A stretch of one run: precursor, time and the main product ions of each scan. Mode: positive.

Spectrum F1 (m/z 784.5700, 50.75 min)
741.5927 5
725.5359 32
724.6351 14
643.5976 38
629.6278 6
601.5365 5
600.4984 2
185.0079 3
184.0136 100

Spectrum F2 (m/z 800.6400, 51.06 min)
782.7274 5
757.5889 15
659.6312 7
186.0391 5
184.9973 18
184.0379 100

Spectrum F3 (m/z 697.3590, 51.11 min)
680.2830 100
641.4243 6
339.9981 27
323.3308 99
305.2828 18

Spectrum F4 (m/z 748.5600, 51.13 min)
608.2802 4
607.5858 100
606.6331 12
605.6069 9
385.2746 4
364.2584 11
186.0221 3
185.0281 8
184.0318 33

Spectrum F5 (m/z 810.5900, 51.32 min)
793.6003 2
752.5616 7
751.5747 100
750.5986 10
669.6188 6
655.6213 2
630.7379 3
629.6417 2
627.5937 17
625.5687 12
184.9918 4
184.0404 80

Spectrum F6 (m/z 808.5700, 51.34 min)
790.6155 10
750.5566 9
749.5464 71
748.7216 3
667.5886 14
646.5945 14
639.5878 5
630.7036 3
628.6212 31
625.4982 15
391.2620 5
390.2681 3
184.9309 5
184.0126 100

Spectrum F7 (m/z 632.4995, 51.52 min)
615.4788 56
614.6881 39
613.6048 10
577.3135 63
559.1879 43
503.1823 100
447.2044 28
349.3114 7
342.2645 15
341.2936 10
294.3072 9
293.2440 22
265.2322 22
264.2264 9

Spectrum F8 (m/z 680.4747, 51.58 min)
671.2510 3
663.5883 22
662.6951 61
661.9446 5
645.4711 3
624.4291 100
623.4592 15
583.6520 3
568.3120 14
539.7050 4
500.6009 10
409.2926 3
185.1210 4
184.0807 12

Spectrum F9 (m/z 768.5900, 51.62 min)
725.5276 7
709.5243 16
628.3226 5
627.5439 100
184.0086 25

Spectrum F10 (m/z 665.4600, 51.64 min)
610.1912 4
609.4238 100
608.4944 22
553.3820 11
552.3986 6

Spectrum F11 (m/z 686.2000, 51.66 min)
447.1726 3
431.0782 100
430.0670 35
429.0527 44
357.0238 14
356.0273 7
355.0381 11
342.9795 10
341.9838 6
340.9958 9
221.0899 3

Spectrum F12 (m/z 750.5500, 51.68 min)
732.5564 28
707.5201 7
609.5754 22
607.5914 3
392.2805 35
390.2683 62
387.2981 47
366.2736 3
365.2376 6
364.2318 100
361.2494 17
359.2413 10
266.2234 3
184.0238 7

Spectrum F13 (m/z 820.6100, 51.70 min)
820.6057 2
777.6124 3
762.6335 3
761.5735 27
760.6130 3
679.5881 26
635.7065 3
552.4050 3
549.5551 2
184.8719 4
184.0184 100

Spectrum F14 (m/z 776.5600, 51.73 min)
758.5644 16
733.5313 7
635.5452 8
591.5624 10
392.2903 100
390.2521 12
387.2694 6
385.2536 37
183.9929 17

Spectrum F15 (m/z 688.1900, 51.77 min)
433.1029 92
432.0773 55
431.1028 100
430.1098 26
429.0969 17
359.0475 11
358.0561 9
357.0743 21
356.0655 7
355.0659 7
345.0116 6
343.9927 6
343.0117 15
342.0244 5

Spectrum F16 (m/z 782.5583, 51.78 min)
764.6295 4
724.4189 2
723.5190 100
641.6133 31
640.6233 2
627.5759 6
602.6235 3
599.5204 15
394.3208 4
393.3014 8
392.2844 6
391.3016 3
390.2883 4
184.0183 46

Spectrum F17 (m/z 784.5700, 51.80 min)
725.5567 41
724.5587 40
723.6216 3
643.6016 22
629.6577 2
622.6495 5
601.5379 5
600.5656 4
599.5471 2
309.2527 3
185.0116 4
184.0172 100

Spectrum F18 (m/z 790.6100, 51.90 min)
790.6018 2
747.5590 3
731.5276 3
649.5349 17
605.5736 41
406.2935 2
186.0006 7
184.9936 23
183.9999 100

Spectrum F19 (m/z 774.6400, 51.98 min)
731.5414 8
633.6071 12
390.2664 8
385.2924 2
186.0106 4
185.0104 14
184.0192 100

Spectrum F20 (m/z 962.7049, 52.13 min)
945.7014 82
944.9163 100
913.0917 29
903.7776 29
850.7640 38
826.7258 30
816.9631 28
806.5826 27
695.5064 22
620.5561 23
607.5015 32
444.5350 24
425.4101 25
376.1248 21

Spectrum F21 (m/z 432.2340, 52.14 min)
415.2461 100
414.2653 13
413.4406 3
361.4188 5
345.0554 4
344.0062 45
342.9867 18
342.0278 13
322.9821 17
321.9430 3
320.9198 25
319.9515 2
319.0982 3
312.3016 3

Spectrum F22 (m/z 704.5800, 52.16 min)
686.5931 21
648.4590 4
563.5346 28
366.2589 15
365.2606 25
364.2575 17
341.2765 5
340.2599 7
339.2810 4
185.0324 13
184.0417 100

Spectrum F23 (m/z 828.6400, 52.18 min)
810.7773 4
786.6741 3
785.5861 9
770.5773 2
769.6395 7
687.6777 3
666.6670 81
643.5821 6
629.5530 25
628.5861 4
184.9003 5
184.0201 100

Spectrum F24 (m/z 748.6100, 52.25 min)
730.5383 9
607.5736 70
606.5894 8
605.5662 6
390.2723 3
385.2418 17
364.2408 47
185.9886 9
184.9887 22
184.0084 100

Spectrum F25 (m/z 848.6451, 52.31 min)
789.5551 6
788.5962 11
707.6136 70
663.7136 5
526.3051 2
184.9753 3
184.0071 100

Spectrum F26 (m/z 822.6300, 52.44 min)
763.6031 18
762.5674 4
681.5970 68
637.6506 2
554.3824 4
184.8462 5
183.9900 100

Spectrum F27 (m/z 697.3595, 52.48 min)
680.9467 3
680.1768 90
678.6965 4
641.4706 50
585.4846 7
573.5800 4
551.6819 3
339.9853 22
323.2782 100
311.2916 4
305.3075 17

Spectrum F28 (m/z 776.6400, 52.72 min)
758.5658 10
733.5349 5
635.5443 2
591.5758 3
392.2581 46
390.2468 6
387.2723 3
385.2592 18
186.0051 9
184.9995 27
184.0137 100

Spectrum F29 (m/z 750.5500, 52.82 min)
387.2853 5
266.2817 2
186.0762 17
185.0755 27
184.0719 100

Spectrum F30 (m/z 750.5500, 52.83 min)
732.5588 32
707.5832 4
609.5713 20
392.2846 30
390.2514 61
387.2908 42
365.2834 6
364.2517 100
361.2672 15
359.2227 8
266.2590 3
186.0762 5
185.0020 9
184.0095 28

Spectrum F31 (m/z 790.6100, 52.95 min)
649.5829 14
605.6112 100
186.0214 3
185.0367 9
184.0473 39

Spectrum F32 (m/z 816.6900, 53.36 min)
186.0761 10
185.0755 16
184.0719 100

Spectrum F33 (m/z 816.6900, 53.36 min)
798.7277 24
797.7682 8
757.4875 6
631.6125 12
187.0104 2
186.0186 17
185.0045 27
184.0199 100

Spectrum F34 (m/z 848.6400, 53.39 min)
830.5757 2
790.6880 3
789.6229 18
788.6503 7
707.7194 16
665.7612 2
663.6509 6
552.3561 5
184.9772 4
184.0242 100

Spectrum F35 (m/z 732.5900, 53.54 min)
714.6069 25
592.2621 4
591.5948 100
394.8962 2
394.2832 51
393.2954 84
392.2982 49
366.2730 2
365.2791 4
364.2750 3
341.2870 12
340.2775 18
339.2872 11
184.0215 60

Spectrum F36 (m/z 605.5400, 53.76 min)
587.5593 12
549.4449 15
531.5107 16
530.5120 6
341.2714 8
340.2969 8
322.2418 7
321.2471 22
267.2355 36
266.2279 27
265.2087 100
249.2301 7
247.1856 22
149.0466 6

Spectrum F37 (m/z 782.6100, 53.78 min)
764.6462 9
723.5143 20
641.5944 14
620.6257 44
604.6265 10
602.6321 100
590.6467 5
446.3652 6
422.3340 12
421.3573 22
420.3560 13
393.3353 5
390.2978 9
184.0493 10

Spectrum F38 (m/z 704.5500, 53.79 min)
686.6249 21
563.5794 7
392.2962 100
366.2877 4
365.2626 6
364.2596 17
341.3645 4
313.2361 19
185.0090 4
184.0390 30

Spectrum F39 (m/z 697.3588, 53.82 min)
680.3917 71
679.7621 44
678.5750 4
641.5742 65
613.4897 2
599.5283 3
585.4818 4
573.6472 4
529.3598 4
473.3228 3
339.9591 20
323.2937 100
311.2632 4
305.3419 20

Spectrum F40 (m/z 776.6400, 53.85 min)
758.6010 2
652.6757 20
392.3022 14
390.2759 2
385.2821 5
186.0271 8
185.0283 28
184.0428 100

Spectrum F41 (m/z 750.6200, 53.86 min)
732.5726 5
392.3458 3
390.2811 6
387.2781 5
364.2461 11
186.0157 10
185.0108 30
184.0199 100

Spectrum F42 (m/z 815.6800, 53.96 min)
797.7368 28
796.8225 4
630.6653 4
186.0212 8
185.0291 24
184.0452 100

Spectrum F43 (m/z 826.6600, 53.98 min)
767.5136 2
685.6000 2
627.5457 15
185.9909 2
184.9639 10
184.0132 100

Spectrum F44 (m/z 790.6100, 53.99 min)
731.5788 2
649.5372 13
605.5829 100
186.0210 3
185.0267 6
184.0135 24

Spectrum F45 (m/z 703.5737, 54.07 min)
685.5533 26
365.2117 37
364.2358 42
340.2513 11
339.2725 10
183.9848 100

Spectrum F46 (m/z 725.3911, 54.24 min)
708.3856 53
707.6639 19
706.7047 4
682.4799 4
681.4854 5
669.5718 3
666.4932 14
365.2245 28
364.2272 38
362.2477 9
361.2407 10
351.3177 100
339.9697 21
333.3091 25

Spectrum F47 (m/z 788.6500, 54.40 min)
770.7615 11
603.5590 6
185.0060 10
184.0395 100

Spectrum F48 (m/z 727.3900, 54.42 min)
710.3732 100
709.4344 16
668.6990 8
364.3263 6
363.2855 4
353.3562 51
352.3704 32
351.3311 82
341.9666 12
341.0984 7
340.0278 14
335.3142 14
334.3448 7
333.3441 21

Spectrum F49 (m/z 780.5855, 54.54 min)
762.5901 19
721.5190 6
639.5875 19
420.3121 100
393.2921 4
392.2725 38
389.3129 15
361.2557 21
184.0149 4

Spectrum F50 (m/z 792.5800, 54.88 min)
774.5850 4
749.6490 4
733.5381 11
651.5659 100
630.6342 22
614.6854 8
612.6645 66
607.6107 51
606.5829 9
605.6084 7
406.3445 4
264.2397 26
184.9545 6
184.0284 90

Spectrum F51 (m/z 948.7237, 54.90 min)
931.7625 9
930.7902 5
889.7533 3
817.7536 16
812.6276 11
786.3206 9
629.6309 3
625.8613 4
624.6803 100
606.6378 6
303.0255 4

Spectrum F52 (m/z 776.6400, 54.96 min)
758.6321 8
733.5520 3
652.6043 9
635.5868 28
634.6014 4
633.6679 2
591.6234 2
392.2423 32
390.2458 7
387.3568 2
385.2306 11
185.9870 9
184.9799 26
183.9959 100

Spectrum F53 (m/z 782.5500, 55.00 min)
764.5989 20
723.4999 100
641.5905 50
620.6105 8
602.6093 16
599.5210 16
421.3165 6
420.3073 51
393.2740 6
392.2633 72
391.3120 28
390.2747 6
363.2575 13
184.0202 33

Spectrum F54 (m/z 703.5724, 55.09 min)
685.5893 24
365.2485 29
364.2487 32
340.2938 8
339.2605 7
183.9990 100

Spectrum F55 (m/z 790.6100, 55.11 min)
649.5590 12
605.5722 100
186.0150 3
184.9924 8
184.0175 41

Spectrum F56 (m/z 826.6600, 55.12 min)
826.6674 5
767.5825 4
685.6633 100
684.7305 7
683.6452 3
627.5601 25
185.0093 3
184.0261 47

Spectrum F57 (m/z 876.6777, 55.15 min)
858.6756 3
817.6789 3
745.6884 5
735.6406 68
691.6732 4
592.4637 4
577.5699 3
183.9819 100

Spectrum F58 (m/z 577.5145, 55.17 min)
577.5095 100
559.5945 39
547.5616 6
503.4833 6
321.2518 10
313.3167 4
293.2587 7
292.2741 5
265.2232 40
264.2390 7
247.2077 7
239.1867 17
237.1734 7
236.1881 3

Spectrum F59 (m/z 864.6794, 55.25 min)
847.6724 3
846.6274 4
805.6116 27
782.6913 7
747.6229 5
733.6714 5
723.7054 4
709.6170 3
681.6257 6
679.6337 10
578.4436 4
540.6306 6
184.0265 100

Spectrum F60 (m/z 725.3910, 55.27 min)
708.3943 56
707.6879 20
682.5737 3
669.6158 8
666.5019 18
601.6135 2
365.2867 25
364.2627 28
362.2885 6
361.2865 7
351.3537 100
339.9999 20
333.3314 28

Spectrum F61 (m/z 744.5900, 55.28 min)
726.6017 10
604.1658 5
603.5499 100
504.3590 5
420.3212 7
406.3033 30
392.3003 18
378.2571 12
367.3245 3
364.2502 4
353.2919 5
339.2772 7
184.7994 2
184.0155 76

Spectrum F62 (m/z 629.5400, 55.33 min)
612.6161 20
611.6163 100
610.6123 24
599.7003 9
345.2457 39
343.2819 21
342.2711 35
341.2751 98
313.2154 10
289.1949 12
271.1767 15
265.2108 11
264.2297 22
262.1999 12

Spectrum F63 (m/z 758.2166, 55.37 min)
415.0330 33
359.0255 56
355.0667 27
344.9734 20
341.0150 29
299.0594 79
285.0073 11
281.0490 51
239.0929 13
225.0412 18
221.0825 27
184.0719 100
167.0542 14
149.0436 42

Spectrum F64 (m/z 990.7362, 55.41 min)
973.7610 53
972.8134 100
961.8224 19
954.0042 14
925.6432 13
908.6863 20
897.3407 14
882.9917 15
866.9724 13
854.5671 30
838.7793 13
769.5713 16
758.1604 25
667.2794 17

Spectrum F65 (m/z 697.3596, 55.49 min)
680.3785 89
679.6310 61
678.9413 18
641.5635 55
623.5607 7
599.5380 6
585.4489 4
573.5588 14
551.6575 6
340.0237 28
323.2931 100
312.3193 4
311.3454 10
305.3042 16

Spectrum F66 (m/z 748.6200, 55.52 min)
607.5954 16
385.2494 4
364.2502 11
185.0043 5
184.0154 100

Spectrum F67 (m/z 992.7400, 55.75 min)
976.4317 12
975.5814 100
974.4550 12
924.6266 12
892.6332 23
857.4222 11
856.5951 36
848.0125 9
830.6469 24
792.0239 15
774.6646 11
752.5854 13
668.6080 27
353.6770 10

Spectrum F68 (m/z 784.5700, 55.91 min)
766.6348 12
725.5185 46
724.5177 18
643.6172 73
601.5029 5
600.5687 4
446.3158 20
418.2758 10
395.3171 6
393.3618 6
392.2550 5
390.2416 20
184.9805 4
184.0035 100

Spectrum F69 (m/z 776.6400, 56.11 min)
758.5621 16
733.5316 5
652.6255 11
635.5754 23
591.5652 25
577.5159 5
392.2653 88
391.3297 3
390.2333 21
387.2794 8
385.2501 29
186.0064 10
185.0200 27
184.0185 100

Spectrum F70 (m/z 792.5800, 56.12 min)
774.6758 5
749.5704 3
733.5645 12
651.5810 94
630.6658 7
612.6308 20
607.5977 55
606.6061 10
605.5517 8
406.3143 3
264.2111 6
185.9951 8
184.9848 14
184.0143 100

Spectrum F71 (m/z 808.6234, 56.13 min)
625.5118 4
603.5297 2
420.3201 10
417.3325 3
389.3018 35
322.3443 5
264.2667 5
184.0719 100
146.9805 5
124.9989 2
121.1002 3
95.0849 2

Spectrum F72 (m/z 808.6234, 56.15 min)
790.6317 14
749.5218 19
667.6163 11
646.6569 5
628.6653 10
625.5524 4
446.3574 3
420.3297 100
417.3508 4
392.3053 8
389.3317 31
184.0229 14

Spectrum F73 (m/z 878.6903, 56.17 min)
861.7885 3
860.6228 3
819.7708 4
796.6574 4
761.5992 17
747.6823 15
742.6562 4
737.7162 7
695.6546 2
564.4868 4
184.9772 5
183.9867 100

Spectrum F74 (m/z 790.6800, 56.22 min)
772.7295 7
649.5345 6
605.5803 43
185.0337 15
184.0413 100

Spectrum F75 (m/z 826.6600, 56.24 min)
808.6855 3
767.5660 5
766.6681 5
685.6371 32
641.5993 2
627.5525 35
504.3485 4
185.1085 2
184.0173 100

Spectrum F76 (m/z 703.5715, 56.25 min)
685.5877 22
365.2453 19
364.2317 20
340.2542 5
339.2631 5
184.0135 100

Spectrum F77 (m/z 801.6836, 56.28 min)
784.7131 15
759.6280 3
661.6661 10
640.6799 4
603.5743 2
184.9872 14
184.0316 100

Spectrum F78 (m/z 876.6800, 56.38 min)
859.7556 4
858.7536 2
817.7198 7
808.6132 2
794.6255 3
745.7249 4
740.6565 3
735.6485 19
691.6327 5
603.6637 3
590.5620 3
577.5392 7
526.4095 4
183.9905 100

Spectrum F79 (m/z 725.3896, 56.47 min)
708.3975 36
707.5920 38
682.5511 10
681.5129 8
669.5305 30
666.5101 65
601.5961 7
365.2379 79
364.2429 100
362.2617 29
361.2684 23
351.3406 60
339.9830 8
333.3388 15

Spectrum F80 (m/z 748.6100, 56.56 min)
730.5103 3
607.5684 11
385.2425 6
364.2249 15
184.9834 5
183.9919 100

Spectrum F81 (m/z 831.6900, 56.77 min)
813.7011 28
773.5916 2
772.5212 2
705.5036 3
669.6818 29
668.6762 4
186.0105 5
185.0266 12
184.0117 100

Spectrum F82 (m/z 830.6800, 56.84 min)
812.7552 3
787.5698 3
771.6392 4
668.6711 16
446.3646 2
186.0042 5
184.9941 19
184.0173 100

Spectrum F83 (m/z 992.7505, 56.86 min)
980.1866 4
975.8378 17
974.8401 10
910.5833 6
907.7383 2
893.6587 2
856.5209 8
830.7055 53
809.4404 2
802.0897 2
668.7417 100
666.6567 4
650.7119 4
429.4150 2

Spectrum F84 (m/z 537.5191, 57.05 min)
520.0500 38
504.1353 10
297.2322 29
281.2097 100
263.2290 25
239.1968 14
225.1687 41
183.1171 10
169.1107 16
155.0958 27
141.0788 16
127.0772 13
113.0654 8
99.0869 9

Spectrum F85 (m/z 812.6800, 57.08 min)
753.6277 3
650.6602 46
649.6847 16
648.6794 6
634.6746 10
633.6834 5
632.6647 100
631.6844 36
630.6649 15
627.5743 14
620.6649 5
619.6312 2
265.2498 2
184.0459 3

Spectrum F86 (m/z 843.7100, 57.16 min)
825.7584 32
824.7855 11
785.6640 3
784.6100 4
719.6653 3
718.6189 3
658.6278 3
505.2401 6
459.2155 2
185.9851 6
184.9970 26
184.0050 100

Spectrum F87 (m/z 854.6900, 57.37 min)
836.7357 4
795.6645 4
794.6272 5
713.6686 12
655.6201 3
184.9607 7
183.9950 100

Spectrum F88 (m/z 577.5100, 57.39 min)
568.8426 7
559.4899 14
521.4811 8
503.4982 19
321.3250 30
313.2679 6
265.1942 100
247.1886 23
239.1603 55
237.1260 10
165.1464 6
151.0884 8
149.0384 9
135.0415 7

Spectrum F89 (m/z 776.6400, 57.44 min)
758.6270 7
652.6203 5
635.5630 7
591.5479 14
577.5382 3
392.2589 35
390.2573 10
387.2538 4
385.2383 12
185.9887 4
184.9597 11
183.9884 100

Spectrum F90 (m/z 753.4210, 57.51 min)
736.4221 34
735.7257 18
734.5842 3
709.5138 5
612.5539 5
393.2521 19
392.2693 26
390.3619 3
379.3393 100
365.2511 3
364.2500 5
362.2365 6
361.3238 40
339.9706 18

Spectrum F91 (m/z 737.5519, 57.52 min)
499.3013 6
396.9062 5
391.0356 5
310.9496 5
309.7395 5
301.3418 5
278.6935 5
246.7312 5
186.0756 22
185.0757 32
184.0718 100
155.0090 11
146.9809 12
99.1338 5

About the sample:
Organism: Homo sapiens
MS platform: LTQ Orbitrap Velos
Preparation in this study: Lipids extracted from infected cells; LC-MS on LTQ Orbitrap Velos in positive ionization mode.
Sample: time: 72 h post-infection; material: cells; method: lipidomics, positive ionization, LTQ Orbitrap Velos; dose: MOI 5; treatment: mock infection; strain: 2B4
Study: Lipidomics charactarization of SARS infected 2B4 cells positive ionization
